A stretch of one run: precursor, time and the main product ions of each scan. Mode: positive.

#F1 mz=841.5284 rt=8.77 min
strong (>30%): 782.560 184.073
medium (5-30%): 839.720 838.686 783.568 724.489 723.480 661.607 577.531 135.125

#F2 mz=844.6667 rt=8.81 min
strong (>30%): 184.074
medium (5-30%): 783.564 782.566 723.487 704.653 662.627 577.527 185.077 124.998 123.056

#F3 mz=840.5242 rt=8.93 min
strong (>30%): 184.072
medium (5-30%): 784.567 783.570 782.567 724.488 578.524 208.006 146.982 104.106 86.094

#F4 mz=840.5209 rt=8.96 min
strong (>30%): 782.561 184.073
medium (5-30%): 837.616 836.618 783.579 783.537 782.612 291.003 185.076 146.978

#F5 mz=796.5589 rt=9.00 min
strong (>30%): 184.072
medium (5-30%): 794.581 739.470 735.529 653.536 652.536 185.075 162.953 157.103 120.963

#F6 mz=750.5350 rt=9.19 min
strong (>30%): 184.073
medium (5-30%): 611.538 607.559 606.554 605.550 577.520 389.302 387.303 361.275 185.078

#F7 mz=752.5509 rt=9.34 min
strong (>30%): 184.071 146.979
medium (5-30%): 697.473 611.537 571.521 551.505 549.486 362.272 361.280 330.283

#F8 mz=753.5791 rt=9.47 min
strong (>30%): 753.578 697.472 695.461 694.524 611.534 387.287 361.270 184.073
medium (5-30%): 613.559 146.982

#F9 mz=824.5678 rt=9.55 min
strong (>30%): 184.074
medium (5-30%): 766.594 765.503 764.483 763.474 687.629 305.986 241.111 184.150 147.003

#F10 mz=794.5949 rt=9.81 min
strong (>30%): 184.073
medium (5-30%): 735.513 725.554 666.478 652.534 651.536 606.555 605.553 185.077 146.980

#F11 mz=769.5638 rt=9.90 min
strong (>30%): 184.072
medium (5-30%): 769.571 767.530 760.577 758.571 631.562 629.546 628.542 627.531 577.518

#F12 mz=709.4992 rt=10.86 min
strong (>30%): 642.521 641.508 184.074
medium (5-30%): 643.523 572.474 571.461 389.257 175.129 164.009 151.107

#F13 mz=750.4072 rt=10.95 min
strong (>30%): 711.380 709.382
medium (5-30%): 748.510 747.497 712.385 710.386 588.555 578.523 184.101 184.071

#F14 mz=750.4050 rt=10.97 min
strong (>30%): 711.379 710.389 709.380
medium (5-30%): 747.485 712.378 611.531 606.553 184.074 164.007 146.984

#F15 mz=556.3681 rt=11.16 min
strong (>30%): 554.348 526.339 442.255 325.273 233.018 199.148 166.058 133.087 107.091 87.042

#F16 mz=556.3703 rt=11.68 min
strong (>30%): 554.559 553.858 553.548 354.853 327.204 249.134 213.227 203.114 166.199 149.180

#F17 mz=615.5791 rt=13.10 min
strong (>30%): 615.581
medium (5-30%): 613.332 578.505 300.282 260.143 255.932 219.207 207.126 206.900 171.892

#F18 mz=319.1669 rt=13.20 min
strong (>30%): 319.166 213.114
medium (5-30%): 278.141 239.112 237.113 236.108 215.094 212.120 212.100 90.990

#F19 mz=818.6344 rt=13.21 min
strong (>30%): 184.073
medium (5-30%): 783.580 762.588 761.589 760.590 759.578 758.569 185.073
weak (<5%): 818.642 759.521

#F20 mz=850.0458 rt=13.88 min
strong (>30%): 809.001 808.000
medium (5-30%): 811.033 685.714 677.820 603.163 589.967 501.251 218.090 149.046

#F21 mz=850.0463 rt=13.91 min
strong (>30%): 808.002
medium (5-30%): 850.055 809.005 806.556 675.989 616.032 426.363 221.085 157.085 125.041

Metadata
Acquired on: maXis
This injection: run type: blank
Dataset: 3D WinCF Tubes
Accession: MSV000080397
